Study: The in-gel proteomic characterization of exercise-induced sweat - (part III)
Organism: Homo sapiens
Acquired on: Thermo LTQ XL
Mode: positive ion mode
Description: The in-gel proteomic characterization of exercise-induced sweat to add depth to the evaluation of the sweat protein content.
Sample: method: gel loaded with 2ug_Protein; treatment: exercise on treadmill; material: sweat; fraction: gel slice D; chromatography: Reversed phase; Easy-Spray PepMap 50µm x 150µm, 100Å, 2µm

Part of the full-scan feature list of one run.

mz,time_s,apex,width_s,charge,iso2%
1542.675,2284,7.7e4,30,1,-
820.895,2284,7.6e4,30,-,-
1543.344,2284,7.1e4,23,1,-
820.728,2284,7.0e4,44,3,-
1023.051,2284,6.2e4,23,2,-
1157.008,2284,6.2e4,67,-,-
1611.036,2284,6.0e4,31,-,-
657.233,2284,5.7e4,59,-,-
1230.586,2284,5.2e4,59,-,-
1230.836,2284,4.3e4,44,-,-
978.510,2292,6.2e5,23,-,-
1272.568,2292,4.0e5,29,2,-
748.625,2292,2.3e5,29,2,-
1120.744,2292,1.7e5,37,2,-
748.375,2292,1.4e5,23,2,-
1494.656,2292,1.4e5,30,-,-
1494.324,2292,1.4e5,30,-,-
1426.630,2292,1.4e5,29,-,-
848.714,2292,1.3e5,29,3,-
1121.496,2292,1.3e5,30,-,-
1426.296,2292,1.2e5,29,-,-
903.433,2292,1.2e5,104,-,-
958.656,2292,1.1e5,52,-,-
1069.974,2292,1.0e5,29,-,-
1094.494,2292,9.3e4,113,1,-
1426.964,2292,8.5e4,29,-,-
604.291,2292,8.0e4,59,2,-
366.139,2292,5.3e4,52,-,-
902.933,2292,5.3e4,96,-,-
964.463,2300,1.8e6,51,1,-
964.262,2300,1.8e6,45,1,-
1203.575,2300,1.9e5,37,3,-
903.184,2300,1.5e5,37,2,-
749.745,2300,1.1e5,43,-,-
750.080,2300,6.5e4,28,-,-
1372.280,2300,6.4e4,37,-,-
903.934,2300,6.1e4,44,-,-
838.088,2300,5.8e4,29,3,-
1372.612,2300,5.8e4,37,-,-
1070.224,2300,5.6e4,37,-,-
547.749,2300,5.5e4,105,-,-
967.263,2300,5.2e4,89,-,-
1070.471,2300,4.6e4,45,-,-
937.464,2307,1.6e6,29,2,-
836.415,2307,2.7e5,35,2,-
839.693,2307,1.9e5,21,-,-
839.443,2307,1.9e5,28,2,-
1201.321,2307,1.8e5,28,2,-
1201.572,2307,1.8e5,36,2,-
835.689,2307,1.5e5,36,2,-
619.664,2307,1.3e5,21,-,-
958.858,2307,1.2e5,44,-,-
1015.470,2307,1.2e5,28,-,-
948.453,2307,1.0e5,29,2,-
839.192,2307,9.2e4,28,-,-
1015.671,2307,7.1e4,36,-,-
962.860,2307,7.1e4,104,-,-
967.660,2307,6.6e4,193,-,-
967.460,2307,5.8e4,96,-,-
1201.065,2307,5.2e4,50,-,-
964.663,2313,1.5e6,82,1,-
964.863,2313,1.0e6,82,1,-
965.063,2313,5.0e5,113,-,-
1273.564,2313,4.7e5,66,1,5
728.712,2313,4.3e5,22,3,-
1274.064,2313,3.5e5,66,1,-
992.058,2313,1.5e5,81,-,-
1015.270,2313,1.4e5,43,-,-
1015.070,2313,1.2e5,36,1,-
769.323,2313,1.1e5,36,2,-
991.658,2313,9.4e4,43,-,-
958.456,2313,9.0e4,60,-,-
849.712,2313,8.2e4,75,-,-
1014.870,2313,8.1e4,43,1,-
958.256,2313,7.1e4,82,-,-
959.056,2313,7.0e4,96,-,-
967.063,2313,6.7e4,52,-,-
835.438,2313,6.2e4,36,-,-
1284.056,2313,5.3e4,66,2,-
1427.299,2313,5.0e4,59,-,-
981.868,2313,4.8e4,82,-,-
896.902,2313,4.1e4,73,2,-
746.880,2313,4.1e4,82,-,-
987.474,2321,1.1e6,37,-,-
987.874,2321,8.6e5,45,-,-
987.273,2321,7.8e5,29,1,-
849.379,2321,1.7e5,59,-,-
932.199,2321,1.3e5,43,2,-
991.859,2321,1.2e5,51,-,-
932.449,2321,1.2e5,36,-,-
992.259,2321,9.9e4,66,-,-
1242.595,2321,9.2e4,82,3,-
958.055,2321,6.1e4,58,-,-
931.948,2321,5.9e4,66,-,-
932.951,2321,5.9e4,113,-,-
981.667,2321,4.3e4,52,-,-
603.301,2329,2.3e6,22,1,-
603.050,2329,1.8e6,22,2,-
804.065,2329,1.4e6,22,1,-
987.674,2329,9.9e5,37,1,-
603.802,2329,7.3e5,22,-,-
988.075,2329,5.5e5,37,-,-
804.734,2329,4.7e5,22,-,-
682.363,2329,1.8e5,29,-,-
733.384,2342,2.1e5,23,3,-
994.662,2342,1.4e5,61,-,-
995.462,2342,8.4e4,53,-,-
970.464,2342,6.4e4,136,-,-
976.459,2342,5.2e4,30,-,-
1454.196,2342,5.0e4,31,-,-
821.418,2342,4.6e4,66,-,-
953.951,2350,3.3e5,23,-,-
717.363,2350,1.9e5,31,3,-
1018.074,2350,1.4e5,31,1,-
1204.826,2350,1.2e5,31,-,-
1017.873,2350,1.2e5,31,1,-
1017.673,2350,1.1e5,31,-,-
1018.274,2350,9.3e4,46,-,-
538.524,2350,8.5e4,31,-,-
960.858,2350,6.2e4,46,-,-
538.274,2350,6.2e4,38,2,-
1018.473,2350,5.1e4,54,-,-
595.284,2350,4.9e4,46,-,-
955.454,2350,4.1e4,63,-,-
832.191,2359,2.4e6,23,-,-
831.941,2359,2.4e6,23,2,-
831.690,2359,1.3e6,23,1,-
827.935,2359,2.1e5,47,-,-
828.187,2359,2.1e5,23,-,-
1001.534,2359,2.1e5,23,-,-
828.436,2359,8.5e4,23,-,-
1206.078,2359,7.6e4,38,-,-
1293.594,2359,5.5e4,39,-,-
862.397,2359,5.3e4,47,3,-
828.689,2359,4.9e4,23,-,-
835.694,2366,3.4e6,31,1,-
835.444,2366,3.2e6,23,2,-
835.193,2366,1.7e6,23,1,-
831.190,2366,3.7e5,23,-,-
1008.542,2366,3.5e5,46,2,-
830.940,2366,2.9e5,23,2,-
1137.285,2366,2.9e5,39,2,-
1137.036,2366,2.3e5,31,2,-
779.951,2366,1.5e5,39,2,-
951.029,2366,1.5e5,23,2,-
1065.086,2366,1.3e5,23,2,-
830.692,2366,1.1e5,23,-,-
1209.600,2366,1.1e5,23,-,-
997.783,2366,8.4e4,31,-,-
1113.254,2366,7.5e4,23,3,-
836.492,2366,7.1e4,23,-,-
1136.784,2366,6.9e4,31,-,-
1116.109,2366,6.6e4,23,-,-
894.006,2366,6.2e4,23,-,-
1056.842,2366,5.9e4,151,3,-
758.415,2366,5.9e4,23,-,-
1057.844,2366,5.9e4,39,-,-
650.357,2366,5.7e4,31,-,-
1023.055,2373,4.9e5,31,2,-
1016.834,2373,2.0e5,24,3,-
1018.172,2373,1.1e5,24,-,-
682.373,2373,9.3e4,24,-,-
683.039,2373,8.2e4,31,-,-
971.464,2373,7.3e4,47,-,-
1141.039,2373,7.0e4,40,-,-
1013.476,2373,6.1e4,24,3,-
1014.811,2373,4.7e4,24,-,-
998.117,2373,4.2e4,24,-,-
603.339,2381,1.3e5,24,3,-
777.706,2406,1.2e5,24,3,-
837.421,2406,8.3e4,47,2,-
888.799,2406,7.8e4,24,-,-
888.132,2406,7.5e4,39,1,-
826.425,2406,5.5e4,80,3,-
958.454,2406,4.9e4,48,-,-
730.902,2413,2.7e5,23,1,-
772.709,2413,8.3e4,31,3,-
697.349,2413,5.5e4,31,-,-
866.955,2421,2.2e6,39,2,-
1320.672,2421,2.0e5,23,1,27
1134.572,2421,2.0e5,23,1,-
877.945,2421,1.7e5,47,2,-
948.492,2421,1.2e5,23,-,-
578.305,2421,1.0e5,23,3,-
707.349,2421,9.2e4,23,-,-
885.928,2421,8.3e4,23,-,-
413.238,2421,7.2e4,31,-,-
581.328,2421,6.6e4,23,-,-
1193.769,2428,2.4e6,31,1,-
1193.518,2428,1.9e6,40,2,-
1194.270,2428,1.6e6,31,1,-
1193.268,2428,9.5e5,31,-,-
1590.687,2428,3.1e5,24,3,-
657.234,2428,2.7e5,40,1,-
1090.179,2428,2.0e5,24,-,-
1199.263,2428,1.3e5,32,2,-
683.361,2428,1.1e5,31,3,-
1203.256,2428,1.1e5,24,-,-
366.139,2428,1.0e5,40,-,-
1199.013,2428,1.0e5,32,2,-
